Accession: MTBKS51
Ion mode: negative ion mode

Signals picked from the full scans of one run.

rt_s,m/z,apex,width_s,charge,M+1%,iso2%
103,145.053,1.5e1,9,-,-,-
103,347.910,1.0e1,4,-,-,-
104,278.076,4.2e1,4,-,-,-
104,390.023,1.7e1,3,-,-,-
104,487.909,1.3e1,4,-,-,-
104,345.916,4.9e1,4,-,-,-
104,388.043,4.1e1,10,-,-,-
104,412.952,1.4e1,3,-,-,-
104,196.956,1.2e1,3,-,-,-
104,970.177,1.2e1,8,-,-,-
105,357.027,2.0e1,6,-,-,-
105,183.014,1.5e1,5,-,-,-
105,221.908,8.0e0,5,-,-,-
106,493.949,2.4e1,5,-,-,-
106,209.891,1.1e1,7,-,-,-
106,152.896,2.5e1,4,-,-,-
106,359.359,2.2e1,4,-,-,-
107,649.046,1.8e1,4,-,-,-
108,631.158,2.4e1,4,-,-,-
108,102.953,1.1e1,5,-,-,-
108,442.001,7.1e0,5,-,-,-
109,170.046,9.8e0,3,-,-,-
109,345.917,7.5e0,3,-,-,-
109,128.037,3.3e1,4,-,-,-
109,1045.304,2.6e1,4,-,-,-
109,102.055,1.0e1,3,-,-,-
109,111.013,1.0e1,5,-,-,-
110,341.110,3.1e1,6,-,-,-
110,188.060,2.0e1,5,-,-,-
110,183.016,2.0e1,2,-,-,-
110,144.066,9.1e0,3,-,-,-
110,1209.371,5.1e0,5,-,-,-
110,312.109,4.6e1,3,-,-,-
111,306.079,2.3e1,4,-,-,-
111,121.001,1.3e1,4,-,-,-
111,1208.387,1.2e1,4,-,-,-
111,936.307,2.2e1,3,-,-,-
112,120.997,9.1e0,6,-,-,-
112,1178.284,7.7e0,4,-,-,-
112,331.953,7.1e0,3,-,-,-
112,620.014,1.5e1,5,-,-,-
112,649.048,1.5e1,5,-,-,-
113,309.120,3.9e1,4,-,-,-
113,1097.330,7.1e0,3,-,-,-
113,162.981,6.1e0,4,-,-,-
113,565.037,2.6e1,3,-,-,-
113,172.957,2.4e1,3,-,-,-
113,103.923,9.1e0,7,-,-,-
113,100.936,7.1e0,3,-,-,-
114,344.041,5.5e1,3,-,-,-
114,649.097,3.7e1,3,-,-,-
114,306.081,3.1e1,3,-,-,-
114,540.043,1.6e1,7,-,-,-
114,160.890,8.1e0,5,-,-,-
114,631.172,5.1e1,2,-,-,-
114,180.068,3.1e1,4,-,-,-
114,720.229,9.1e0,3,-,-,-
114,604.016,5.6e0,3,-,-,-
115,326.110,3.2e1,3,-,-,-
115,117.019,2.2e1,4,-,-,-
115,507.045,8.1e0,4,-,-,-
115,619.982,6.1e0,3,-,-,-
115,682.131,7.3e0,5,-,-,-
116,183.013,2.1e1,6,-,-,-
116,111.018,7.1e0,7,-,-,-
116,142.052,7.1e0,3,-,-,-
116,165.913,4.1e0,5,-,-,-
116,1242.390,4.1e1,3,-,-,-
116,520.081,3.8e1,4,-,-,-
116,183.016,1.4e1,5,-,-,-
116,164.900,8.1e0,5,-,-,-
117,1080.313,1.0e1,3,-,-,-
117,912.245,2.4e1,3,-,-,-
117,178.054,1.4e1,9,-,-,-
117,566.051,1.3e1,4,-,-,-
117,206.968,5.5e0,5,-,-,-
118,152.901,1.3e1,8,-,-,-
118,103.919,9.4e0,5,-,-,-
118,1709.487,6.1e0,5,-,-,-
118,698.108,1.8e1,6,-,-,-
119,516.169,3.4e1,4,-,-,-
119,130.088,1.8e1,3,-,-,-
119,579.034,4.7e0,7,-,-,-
120,613.159,1.7e1,4,-,-,-
120,159.896,8.1e0,5,-,-,-
120,773.204,7.1e0,4,-,-,-
120,102.948,1.1e1,6,-,-,-
120,1549.514,9.1e0,4,-,-,-
121,1160.342,2.5e1,4,-,-,-
121,450.058,2.5e1,5,-,-,-
121,1241.375,2.3e1,3,-,-,-
121,146.944,9.1e0,3,-,-,-
122,1007.270,4.3e1,7,-,-,-
123,1547.492,3.5e1,6,-,-,-
123,282.088,2.9e1,4,-,-,-
123,133.051,2.7e1,2,-,-,-
123,661.172,2.3e1,5,-,-,-
123,1548.466,1.4e1,4,-,-,-
123,1008.302,1.1e1,4,-,-,-
123,1710.506,7.1e0,4,-,-,-
123,178.974,7.1e0,5,-,-,-
123,161.897,7.1e0,3,-,-,-
123,686.193,4.7e1,3,-,-,-
123,130.088,2.4e1,3,-,-,-
123,114.055,2.0e1,4,-,-,-
123,926.769,1.3e1,6,-,-,-
123,854.250,1.0e1,5,-,-,-
124,161.047,3.7e1,9,-,-,-
124,1467.445,2.0e1,4,-,-,-
124,1160.838,1.9e1,5,-,-,-
124,1162.346,7.1e0,4,-,-,-
124,1079.818,2.2e1,5,2,109,-
125,113.025,1.8e1,6,-,-,-
125,1620.488,2.0e1,2,-,-,-
125,113.028,1.8e1,5,-,-,-
125,329.094,1.3e1,3,-,-,-
125,206.978,9.2e0,8,-,-,-
125,272.090,7.1e0,4,-,-,-
125,151.901,5.1e0,6,-,-,-
126,1079.317,3.8e1,9,1,63,-
126,1232.359,2.9e1,4,-,-,-
126,162.979,1.0e1,5,-,-,-
126,160.885,7.1e0,4,-,-,-
126,1232.381,3.0e1,5,2,100,-
126,179.051,5.1e0,8,-,-,-
127,1772.532,1.5e1,4,-,-,-
127,1241.383,1.3e1,3,-,-,-
127,1160.339,1.1e1,6,-,-,-
128,138.008,5.1e0,4,-,-,-
128,104.932,4.1e0,4,-,-,-
128,1386.444,2.6e1,4,-,-,-
128,103.922,1.4e1,5,-,-,-
129,161.047,3.3e1,10,-,-,-
129,565.043,2.3e1,5,-,-,-
129,1538.952,1.9e1,8,-,-,-
129,809.241,1.3e1,4,-,-,-
129,113.031,8.1e0,4,-,-,-
129,1691.518,1.8e1,7,1,94,-
130,1232.859,1.4e1,4,-,-,-
130,1620.007,1.1e1,4,-,-,-
130,1079.792,1.0e1,4,-,-,-
130,1998.640,7.1e0,3,-,-,-
130,217.852,4.7e0,4,-,-,-
130,513.113,5.1e0,4,-,-,-
131,116.929,1.7e1,15,-,-,-
131,306.087,7.1e0,4,-,-,-
132,122.025,1.8e1,3,-,-,-
132,937.275,1.3e1,4,-,-,-
132,159.892,7.1e0,3,-,-,-
132,101.026,1.3e1,4,-,-,-
132,265.096,9.1e0,3,-,-,-
132,134.990,6.1e0,5,-,-,-
133,303.073,5.6e1,3,-,-,-
133,147.067,1.6e1,3,-,-,-
133,134.985,8.1e0,11,-,-,-
133,164.898,4.1e0,4,-,-,-
134,352.005,1.7e1,3,-,-,-
134,135.045,1.3e1,3,-,-,-
134,134.865,6.1e0,5,-,-,-
134,101.949,6.1e0,2,-,-,-
135,565.055,1.4e1,3,-,-,-
135,379.095,9.1e0,3,-,-,-
135,359.032,2.0e1,4,-,-,-
135,682.108,6.1e0,4,-,-,-
136,102.952,1.6e1,5,-,-,-
136,461.957,1.4e1,4,-,-,-
136,415.005,1.1e1,4,-,-,-
136,146.940,8.1e0,4,-,-,-
136,1626.420,7.1e0,5,-,-,-
136,665.069,6.1e0,4,-,-,-
136,1392.928,4.1e0,5,-,-,-
136,689.054,2.0e1,4,-,-,-
136,183.013,1.7e1,8,-,-,-
137,490.064,2.7e1,5,-,-,-
137,113.028,1.4e1,4,-,-,-
138,470.961,5.3e1,4,-,-,-
138,643.111,2.9e1,6,-,-,-
138,767.086,1.6e1,4,-,-,-
138,341.102,1.3e1,4,-,-,-
139,1256.396,1.4e1,3,-,-,-
139,472.951,9.1e0,3,-,-,-
139,612.149,1.0e1,6,-,-,-
139,301.093,9.1e0,4,-,-,-
139,118.995,7.1e0,2,-,-,-
139,178.974,4.1e0,4,-,-,-
140,463.048,1.1e1,3,-,-,-
140,634.091,6.4e0,4,-,-,-
141,1392.910,1.4e1,3,-,-,-
141,113.019,9.1e0,4,-,-,-
141,206.973,1.5e1,5,-,-,-
141,162.891,1.0e1,2,-,-,-
141,468.053,9.1e0,4,-,-,-
142,118.992,6.1e0,7,-,-,-
142,183.018,1.6e1,3,-,-,-
143,611.135,2.0e1,5,-,-,-
143,162.983,1.1e1,5,-,-,-
143,103.921,1.1e1,6,-,-,-
144,358.027,5.1e1,25,-,-,-
144,374.026,5.1e0,4,-,-,-
144,102.951,1.5e1,5,-,-,-
145,509.046,2.7e1,3,-,-,-
145,181.039,2.2e1,3,-,-,-
145,116.932,2.0e1,4,-,-,-
145,223.055,4.8e0,2,-,-,-
146,819.273,8.1e0,4,-,-,-
146,565.045,1.8e1,4,-,-,-
147,357.088,2.6e1,5,-,-,-
147,440.016,1.4e1,5,-,-,-
147,113.026,9.9e0,5,-,-,-
148,645.107,1.0e1,2,-,-,-
148,161.046,3.2e1,5,-,-,-
148,101.947,4.1e0,4,-,-,-
149,183.013,1.8e1,7,-,-,-
149,134.874,4.1e0,6,-,-,-
150,102.950,1.9e1,15,-,-,-
150,152.903,1.0e1,3,-,-,-
150,620.003,9.1e0,5,-,-,-
151,206.978,1.2e1,6,-,-,-
151,175.063,8.1e0,3,-,-,-
151,173.876,6.1e0,3,-,-,-
153,116.927,1.5e1,4,-,-,-
153,433.000,1.5e1,4,-,-,-
153,218.865,5.1e0,3,-,-,-
154,148.050,5.1e0,3,-,-,-
154,122.027,5.6e1,4,-,-,-
154,160.897,7.9e0,6,-,-,-
154,270.861,5.1e0,4,-,-,-
155,481.043,3.4e1,3,-,-,-
155,176.040,3.3e1,3,-,-,-
155,145.938,7.1e0,5,-,-,-
155,183.014,1.7e1,6,-,-,-
155,508.067,8.1e0,3,-,-,-
156,152.897,1.1e1,4,-,-,-
157,389.016,1.9e1,3,-,-,-
157,525.990,8.1e0,5,-,-,-
157,116.930,1.8e1,15,-,-,-
157,113.030,6.1e0,5,-,-,-
158,963.337,8.1e0,4,-,-,-
158,101.943,6.1e0,3,-,-,-
158,156.064,1.4e1,5,-,-,-
158,206.970,1.1e1,4,-,-,-
159,611.145,1.4e1,5,-,-,-
159,114.056,2.4e1,3,-,-,-
159,329.092,1.1e1,3,-,-,-
159,173.878,9.1e0,3,-,-,-
160,113.025,7.4e0,3,-,-,-
160,137.010,4.8e1,90,-,-,-
160,392.007,1.9e1,2,-,-,-
160,146.936,8.1e0,7,-,-,-
161,376.053,3.2e1,3,-,-,-
161,834.298,1.6e1,5,-,-,-
161,160.896,7.1e0,2,-,-,-
162,175.061,1.0e1,4,-,-,-
162,118.997,7.1e0,6,-,-,-
162,134.866,6.1e0,4,-,-,-
162,357.088,1.4e1,3,-,-,-
162,103.921,1.0e1,5,-,-,-
163,146.080,1.8e1,2,-,-,-
163,206.975,1.4e1,4,-,-,-
163,422.013,9.8e0,3,-,-,-
163,134.987,1.0e1,6,-,-,-
164,729.181,6.1e0,3,-,-,-
166,296.001,2.4e1,4,-,-,-
166,160.040,2.1e1,3,-,-,-
166,477.030,1.1e1,5,-,-,-
166,101.944,5.1e0,6,-,-,-
167,192.987,7.1e0,4,-,-,-
167,313.096,5.1e1,2,-,-,-
168,722.203,2.3e1,3,-,-,-
169,102.949,1.6e1,10,-,-,-
170,359.013,4.7e1,4,-,-,-
170,358.024,3.6e1,8,-,-,-
170,360.020,5.0e1,3,-,-,-
170,383.957,3.1e1,3,-,-,-
170,503.930,3.1e1,3,-,-,-
170,103.922,1.2e1,19,-,-,-
172,161.050,8.3e0,5,-,-,-
172,493.083,5.1e0,5,-,-,-
172,359.099,5.3e1,3,-,-,-
172,183.017,1.9e1,13,-,-,-
173,354.098,2.6e1,4,-,-,-
173,178.978,9.1e0,6,-,-,-
174,146.939,1.5e1,3,-,-,-
174,102.956,1.2e1,5,-,-,-
175,593.166,5.6e1,3,-,-,-
175,101.949,5.6e0,6,-,-,-
176,183.021,1.5e1,6,-,-,-
177,463.045,2.4e1,2,-,-,-
177,162.987,1.4e1,2,-,-,-
177,611.130,1.0e1,6,-,-,-
177,173.871,7.4e0,6,-,-,-
178,134.988,1.1e1,5,-,-,-
178,190.925,6.1e0,5,-,-,-
179,183.015,1.6e1,4,-,-,-
179,100.933,5.1e0,3,-,-,-
180,158.979,2.1e1,3,-,-,-
180,203.975,1.1e1,3,-,-,-
180,1153.396,3.8e1,5,-,-,-
180,223.060,8.1e0,7,-,-,-
181,322.094,4.4e1,2,-,-,-
181,833.283,1.1e1,3,-,-,-
181,115.923,5.1e0,7,-,-,-
184,118.991,7.6e0,5,-,-,-
185,178.982,1.0e1,4,-,-,-
186,174.881,1.1e1,6,-,-,-
186,152.906,7.8e0,4,-,-,-
187,162.891,8.1e0,4,-,-,-
187,116.931,2.3e1,25,-,-,-
188,183.015,1.6e1,7,-,-,-
188,229.017,5.0e0,5,-,-,-
189,101.945,5.1e0,4,-,-,-
189,190.928,1.2e1,3,-,-,-
189,218.875,7.1e0,4,-,-,-
190,134.991,1.1e1,13,-,-,-
190,145.935,1.0e1,9,-,-,-
191,102.950,2.1e1,14,-,-,-
191,137.011,5.4e1,17,-,-,-
191,103.923,1.3e1,4,-,-,-
191,173.877,8.1e0,7,-,-,-
192,337.978,2.7e1,2,-,-,-
192,1475.542,1.4e1,3,-,-,-
193,108.023,3.6e1,3,-,-,-
193,109.029,2.9e1,2,-,-,-
193,117.056,1.9e1,3,-,-,-
193,103.918,9.6e0,3,-,-,-
193,112.989,8.1e0,5,-,-,-
193,423.989,7.0e0,5,-,-,-
193,435.954,2.6e1,3,-,-,-
194,118.997,9.1e0,4,-,-,-
195,116.075,7.1e0,2,-,-,-
196,209.051,1.6e1,3,-,-,-
196,516.152,9.1e0,3,-,-,-
197,832.086,1.8e1,3,-,-,-
197,112.983,7.1e0,3,-,-,-
198,358.028,1.7e1,4,-,-,-
198,103.922,1.1e1,6,-,-,-
199,102.949,2.3e1,9,-,-,-
199,785.144,1.9e1,6,-,-,-
199,609.111,1.1e1,5,-,-,-
199,178.982,7.6e0,8,-,-,-
200,581.184,2.1e1,2,-,-,-
200,146.945,1.3e1,3,-,-,-
200,162.990,8.1e0,3,-,-,-
201,784.152,5.3e1,11,-,-,-
201,549.250,3.7e1,3,-,-,-
201,837.070,1.0e1,3,-,-,-
201,118.995,8.1e0,4,-,-,-
202,165.057,3.8e1,3,-,-,-
203,371.097,5.8e1,4,-,-,-
204,642.978,4.1e1,3,-,-,-
204,489.021,2.6e1,5,-,-,-
204,226.881,2.4e1,4,-,-,-
204,183.017,2.1e1,4,-,-,-
205,1398.105,5.8e1,3,-,-,-
205,545.018,5.4e1,3,-,-,-
205,290.987,4.8e1,3,-,-,-
205,547.974,4.6e1,6,-,-,-
205,465.058,3.3e1,4,-,-,-
205,247.840,2.7e1,4,-,-,-
205,1048.013,2.0e1,2,1,105,-
205,535.028,1.6e1,2,-,-,-
205,597.933,5.6e1,2,-,-,-
205,818.145,4.6e1,3,-,-,-
205,248.847,3.8e1,4,-,-,-
205,311.932,2.5e1,4,-,-,-
205,115.923,1.3e1,5,-,-,-
206,537.197,4.8e1,4,-,-,-
206,499.970,4.7e1,5,-,-,-
206,461.037,3.3e1,5,-,-,-
206,502.969,2.7e1,5,-,-,-
206,541.978,2.6e1,5,-,-,-
207,535.997,3.1e1,3,-,-,-
207,470.024,2.3e1,5,-,-,-
207,462.028,2.1e1,4,-,-,-
207,531.041,4.7e1,2,-,-,-
207,769.197,4.6e1,2,-,-,-
208,1056.865,1.4e1,3,-,-,-
209,103.923,9.1e0,4,-,-,-
211,991.332,6.1e0,5,-,-,-
211,206.979,1.4e1,4,-,-,-
211,100.934,9.1e0,4,-,-,-
212,390.080,4.5e1,3,-,-,-
212,103.921,1.4e1,5,-,-,-
212,183.018,1.4e1,4,-,-,-
212,358.032,1.2e1,5,-,-,-
212,112.990,1.1e1,3,-,-,-
212,118.999,5.1e0,8,-,-,-
213,115.921,6.8e0,6,-,-,-
213,1216.407,1.5e1,4,2,147,-
213,785.139,1.2e1,3,-,-,-
214,218.874,7.1e0,5,-,-,-
214,785.165,1.1e1,6,-,-,-
215,275.155,5.4e1,4,-,-,-
215,190.931,8.0e0,3,-,-,-
216,548.121,6.4e0,6,-,-,-
216,112.979,5.1e0,4,-,-,-
216,1377.456,1.4e1,3,-,-,-
216,146.941,1.1e1,3,-,-,-
217,183.015,1.6e1,3,-,-,-
217,173.873,9.1e0,9,-,-,-
